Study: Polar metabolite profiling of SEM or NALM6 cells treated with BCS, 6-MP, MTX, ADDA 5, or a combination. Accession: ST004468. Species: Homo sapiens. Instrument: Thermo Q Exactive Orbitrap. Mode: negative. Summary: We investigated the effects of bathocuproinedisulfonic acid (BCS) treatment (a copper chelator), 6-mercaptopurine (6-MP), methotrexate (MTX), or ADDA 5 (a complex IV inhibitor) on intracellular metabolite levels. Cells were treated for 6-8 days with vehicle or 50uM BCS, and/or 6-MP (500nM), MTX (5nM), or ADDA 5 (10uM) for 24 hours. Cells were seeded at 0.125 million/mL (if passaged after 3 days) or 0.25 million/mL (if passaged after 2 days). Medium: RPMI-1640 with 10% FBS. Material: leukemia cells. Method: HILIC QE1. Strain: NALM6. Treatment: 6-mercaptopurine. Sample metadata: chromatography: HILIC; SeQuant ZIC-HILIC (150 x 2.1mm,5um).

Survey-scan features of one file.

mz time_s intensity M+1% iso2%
204.078 160 6.1e5 - -
152.035 160 5.8e5 - -
167.005 160 5.7e5 - -
145.014 160 5.7e5 - -
185.969 160 5.0e5 - -
199.961 160 5.0e5 - -
93.046 160 5.0e5 - -
192.054 160 4.9e5 - -
135.063 160 4.9e5 - -
99.020 160 4.9e5 - -
111.056 160 4.8e5 - -
199.991 160 4.8e5 - -
197.996 160 4.4e5 - -
198.986 160 4.3e5 - -
166.051 160 4.2e5 - -
210.041 160 4.2e5 - -
166.054 160 4.1e5 - -
186.114 160 4.0e5 - -
195.041 160 3.9e5 - -
206.094 160 3.8e5 - -
149.072 160 3.7e5 - -
184.961 162 2.8e6 - -
310.003 162 2.4e6 15 -
154.963 162 2.2e6 - -
129.020 162 1.5e6 - -
309.019 162 1.2e6 12 -
352.992 162 1.1e6 19 -
152.971 162 9.5e5 - -
122.991 162 7.9e5 - -
74.025 162 7.0e5 - -
126.020 162 6.5e5 - -
235.019 162 6.0e5 - -
113.025 162 4.3e5 - -
177.997 162 4.2e5 - -
295.040 167 1.1e6 - -
266.013 167 7.1e5 - -
255.233 168 1.5e6 - -
366.970 168 5.0e6 - -
128.035 168 4.3e6 - -
490.882 168 1.3e6 21 -
392.987 168 1.1e6 - -
322.981 168 1.1e6 - -
443.095 168 6.2e5 - -
354.030 168 5.8e5 - -
157.123 168 4.9e5 - -
368.966 168 3.9e5 - -
172.958 170 4.3e5 - -
153.992 171 5.7e5 - -
151.051 173 5.8e6 - -
114.968 173 5.6e6 - -
193.008 173 4.6e6 - -
106.996 173 3.8e6 - -
121.030 173 3.1e6 - -
111.009 173 2.5e6 - -
237.052 173 2.3e6 7 -
83.014 173 1.8e6 - -
154.981 173 1.8e6 - -
170.010 173 1.6e6 - -
144.030 173 1.6e6 - -
83.025 173 1.2e6 - -
184.979 173 9.8e5 - -
253.047 173 9.7e5 - -
84.009 173 8.0e5 - -
76.970 173 7.0e5 - -
198.004 173 6.8e5 - -
126.986 173 6.8e5 - -
81.046 173 5.7e5 - -
233.972 173 5.2e5 - -
226.036 173 5.2e5 - -
120.999 173 5.1e5 - -
85.030 173 4.2e5 - -
244.946 173 3.9e5 - -
225.052 173 3.7e5 - -
229.959 174 3.4e6 11 -
274.985 175 3.8e6 - -
442.933 175 1.7e6 18 16
255.063 175 1.6e6 - -
96.960 175 1.4e6 - -
229.977 175 1.2e6 - -
229.954 175 6.7e5 - -
462.901 175 5.1e5 - -
367.981 177 6.5e5 - -
245.972 178 5.6e6 - -
229.977 178 6.5e5 - -
289.954 179 5.4e6 - -
378.988 179 5.0e6 20 -
123.999 179 5.0e6 - -
382.948 179 4.8e6 15 -
150.986 179 4.6e6 - -
200.956 179 4.2e6 - -
291.957 179 3.8e6 - -
135.986 179 3.6e6 - -
155.976 179 3.1e6 - -
232.974 179 2.7e6 - -
151.964 179 2.5e6 - -
255.063 179 2.4e6 - -
321.985 179 2.3e6 - -
261.959 179 2.2e6 - -
113.960 179 1.9e6 - -
340.014 179 1.8e6 - -
255.233 179 1.8e6 - -
144.959 179 1.7e6 - -
380.056 179 1.6e6 24 -
164.018 179 1.6e6 - -
141.955 179 1.5e6 - -
237.052 179 1.5e6 - -
149.036 179 1.5e6 - -
353.050 179 1.3e6 - -
430.929 179 1.3e6 - -
211.073 179 1.3e6 - -
123.986 179 1.1e6 - -
370.036 179 9.6e5 - -
448.919 179 9.4e5 - -
283.265 179 9.3e5 - -
161.036 179 8.4e5 - -
151.994 179 8.1e5 - -
198.986 179 8.0e5 - -
441.079 179 8.0e5 - -
105.022 179 7.4e5 - -
87.009 179 7.3e5 - -
414.920 179 6.7e5 - -
226.018 179 6.1e5 - -
278.013 179 6.1e5 - -
230.995 179 5.9e5 - -
335.947 179 5.9e5 - -
412.958 179 5.8e5 - -
293.953 179 5.6e5 - -
134.047 179 5.2e5 - -
364.991 179 4.6e5 - -
267.063 179 4.5e5 - -
333.043 179 4.4e5 - -
256.047 179 4.2e5 - -
303.975 181 2.5e6 - -
260.993 181 1.6e6 - -
490.954 181 1.3e6 - -
291.009 181 4.0e5 - -
350.976 184 3.3e6 - -
174.017 184 8.2e5 - -
199.983 187 6.2e6 - -
291.957 187 6.1e6 - -
167.989 187 6.1e6 - -
216.979 187 6.0e6 - -
94.981 187 4.2e6 - -
277.975 187 2.9e6 - -
228.979 187 2.8e6 - -
416.947 187 2.6e6 - -
261.959 187 2.5e6 - -
255.234 187 1.6e6 - -
287.998 187 1.4e6 - -
302.967 187 1.4e6 - -
225.997 187 1.3e6 - -
235.978 187 1.1e6 - -
364.992 187 9.7e5 - -
234.970 187 8.8e5 - -
322.980 187 8.4e5 - -
226.018 187 6.7e5 - -
231.955 187 6.0e5 - -
291.009 187 5.1e5 - -
333.043 189 8.7e5 - -
257.964 189 2.8e6 - -
258.004 189 1.6e6 - -
91.727 189 1.3e6 - -
412.957 189 9.4e5 - -
232.986 189 7.8e5 - -
229.977 194 4.1e6 - -
642.948 194 1.6e6 - -
335.017 194 1.5e6 - -
261.966 195 3.3e6 - -
255.063 195 3.0e6 - -
129.019 195 1.6e6 - -
291.957 200 4.6e6 - -
278.984 200 4.5e6 - -
290.980 200 4.4e6 - -
186.957 200 4.3e6 - -
154.981 200 4.2e6 - -
164.018 200 4.0e6 - -
94.981 200 3.6e6 - -
150.986 200 3.4e6 - -
123.986 200 3.3e6 - -
255.063 200 3.1e6 - -
322.981 200 3.1e6 - -
138.968 200 2.7e6 - -
258.008 200 2.6e6 - -
394.923 200 2.3e6 - -
113.960 200 2.2e6 - -
257.869 200 2.1e6 - -
244.008 200 1.6e6 - -
275.987 200 1.4e6 - -
394.931 201 5.8e6 - -
277.996 201 5.4e6 - -
416.947 201 2.8e6 - -
412.956 201 1.9e6 - -
154.985 202 6.3e6 - -
114.968 202 6.1e6 - -
261.996 202 5.2e6 - -
167.989 202 4.2e6 - -
366.970 202 3.7e6 - -
200.956 202 3.5e6 - -
126.986 202 3.2e6 - -
256.974 202 3.1e6 - -
156.959 202 3.1e6 - -
258.093 202 3.1e6 - -
257.956 202 2.8e6 - -
124.987 202 2.8e6 - -
139.023 202 2.8e6 - -
138.992 202 2.8e6 - -
275.014 202 1.7e6 - -
247.968 202 1.3e6 - -
242.005 202 1.1e6 - -
225.997 203 4.2e6 - -
234.970 203 3.8e6 - -
236.969 203 3.6e6 - -
201.021 203 3.4e6 - -
411.963 203 3.4e6 - -
235.978 203 2.7e6 - -
226.010 203 2.7e6 - -
335.017 203 2.4e6 - -
200.013 203 2.4e6 - -
220.974 203 2.0e6 - -
340.954 203 1.8e6 - -
259.963 203 1.8e6 - -
139.986 205 4.3e6 - -
135.030 205 4.3e6 - -
153.007 205 4.1e6 - -
188.984 205 3.8e6 - -
174.002 205 3.8e6 - -
173.007 205 3.0e6 - -
92.998 205 2.5e6 - -
189.979 205 2.2e6 - -
168.046 205 2.0e6 - -
395.174 205 1.9e6 - -
105.020 205 1.3e6 - -
255.234 205 1.3e6 - -
520.964 206 3.4e6 - -
134.007 206 4.7e6 - -
206.990 206 4.2e6 - -
205.974 206 2.7e6 - -
233.977 206 2.5e6 - -
84.975 206 2.5e6 - -
176.984 206 2.3e6 - -
95.014 206 2.1e6 - -
229.016 206 2.0e6 - -
155.967 206 2.0e6 - -
257.951 206 1.9e6 - -
244.008 206 1.5e6 - -
306.962 206 1.5e6 - -
302.967 206 1.1e6 - -
398.957 208 2.9e6 - -
228.979 208 6.2e6 - -
197.481 208 4.7e6 - -
277.944 208 4.4e6 - -
260.969 208 4.1e6 - -
98.743 208 3.9e6 - -
823.914 208 3.5e6 - -
460.961 208 3.3e6 - -
202.987 208 3.3e6 - -
257.960 208 3.2e6 - -
154.996 208 2.8e6 - -
306.971 208 2.5e6 - -
307.009 208 2.1e6 - -
88.105 208 1.8e6 - -
492.933 208 1.6e6 - -
366.980 208 1.6e6 - -
274.001 208 1.6e6 - -
261.949 208 1.4e6 - -
367.972 208 1.3e6 - -
339.084 208 1.2e6 - -
170.010 210 5.7e6 - -
197.977 210 3.9e6 - -
123.994 210 3.5e6 - -
167.994 210 2.9e6 - -
153.990 210 1.8e6 - -
243.991 210 9.8e5 - -
162.002 211 6.2e6 - -
189.992 211 6.2e6 - -
198.002 211 3.9e6 - -
200.013 211 3.1e6 - -
212.018 211 2.5e6 - -
184.023 211 2.4e6 - -
147.015 211 2.0e6 - -
262.977 211 1.7e6 - -
257.927 211 1.3e6 - -
380.987 211 1.2e6 - -
305.979 211 1.1e6 - -
164.989 213 5.6e6 - -
207.983 213 4.8e6 - -
214.987 213 4.6e6 - -
246.985 213 3.8e6 - -
259.970 213 3.5e6 - -
177.979 213 3.0e6 - -
208.974 213 3.0e6 - -
263.972 213 2.2e6 - -
243.985 213 2.1e6 - -
87.996 213 2.0e6 - -
246.970 213 1.6e6 - -
242.004 213 1.6e6 - -
201.997 213 1.5e6 - -
261.991 214 2.5e6 - -
105.020 214 1.5e6 - -
259.964 217 1.3e6 - -
277.944 217 1.2e6 - -
302.015 217 6.0e5 - -
391.341 217 4.6e5 - -
307.000 217 3.6e6 - -
247.978 217 3.0e6 - -
258.999 217 2.9e6 - -
395.016 217 1.3e6 - -
237.977 217 1.2e6 - -
244.007 217 1.2e6 - -
340.954 217 1.1e6 - -
305.979 217 1.1e6 - -
293.969 217 1.0e6 - -
256.066 217 9.6e5 - -
310.977 217 9.4e5 - -
339.960 217 8.0e5 - -
394.882 217 6.4e5 - -
272.003 217 5.2e5 - -
257.875 219 1.5e6 - -
241.974 219 1.5e6 - -
243.985 222 3.2e6 - -
129.031 222 2.6e6 - -
394.916 222 2.2e6 - -
394.756 225 9.1e5 - -
274.001 225 5.5e5 - -
303.007 225 4.3e5 - -
321.985 225 4.0e6 - -
398.956 225 3.6e6 - -
229.977 225 2.7e6 - -
395.174 225 2.1e6 - -
492.933 225 1.9e6 - -
364.991 225 1.5e6 - -
291.957 225 1.4e6 - -
230.995 225 1.3e6 - -
259.970 227 6.3e6 - -
261.660 228 1.9e6 - -
261.991 229 1.4e6 - -
275.013 229 9.8e5 - -
350.987 229 9.1e5 - -
258.012 230 1.3e6 - -
307.009 230 1.0e6 - -
233.987 230 1.9e6 - -
232.985 230 1.6e6 - -
214.987 232 6.3e6 - -
257.960 232 5.6e6 - -
260.969 232 5.0e6 - -
154.997 232 4.1e6 - -
353.975 232 3.8e6 - -
394.923 232 3.8e6 - -
202.987 232 3.6e6 - -
306.971 232 3.1e6 - -
395.176 232 2.5e6 - -
307.000 232 2.3e6 - -
286.972 232 1.4e6 - -
310.987 232 1.3e6 - -
246.970 232 9.9e5 - -
321.985 233 4.4e6 - -
261.668 233 2.3e6 - -
164.018 233 3.5e6 - -
243.990 233 2.9e6 - -
208.974 235 5.3e6 - -
174.002 235 4.8e6 - -
198.002 235 3.8e6 - -
124.987 235 3.3e6 - -
229.016 235 2.8e6 - -
258.028 235 2.4e6 - -
242.005 235 1.7e6 - -
257.956 235 1.7e6 - -
153.989 235 1.7e6 - -
410.960 237 4.1e6 - -
258.008 237 3.5e6 - -
364.991 237 1.7e6 - -
275.013 237 1.7e6 - -
91.727 238 2.0e6 - -
278.984 240 5.0e6 - -
812.921 240 4.7e6 - -
398.956 240 4.4e6 - -
277.990 240 3.9e6 - -
226.009 240 3.3e6 - -
306.962 240 2.2e6 - -
246.970 240 2.1e6 - -
310.978 240 1.9e6 - -
351.012 240 1.4e6 - -
274.001 240 1.2e6 - -
277.975 241 6.3e6 - -
78.906 241 6.1e6 - -
228.997 241 5.9e6 - -
305.971 241 5.4e6 - -
234.970 241 4.7e6 - -
225.997 241 4.3e6 - -
184.023 241 3.4e6 - -
212.018 241 3.2e6 - -
154.996 241 3.1e6 - -
176.984 241 2.9e6 - -
220.974 241 2.3e6 - -
98.743 245 5.3e6 - -
228.997 245 5.3e6 - -
307.000 245 4.9e6 - -
232.993 245 4.6e6 - -
225.997 245 4.1e6 - -
394.755 245 2.6e6 - -
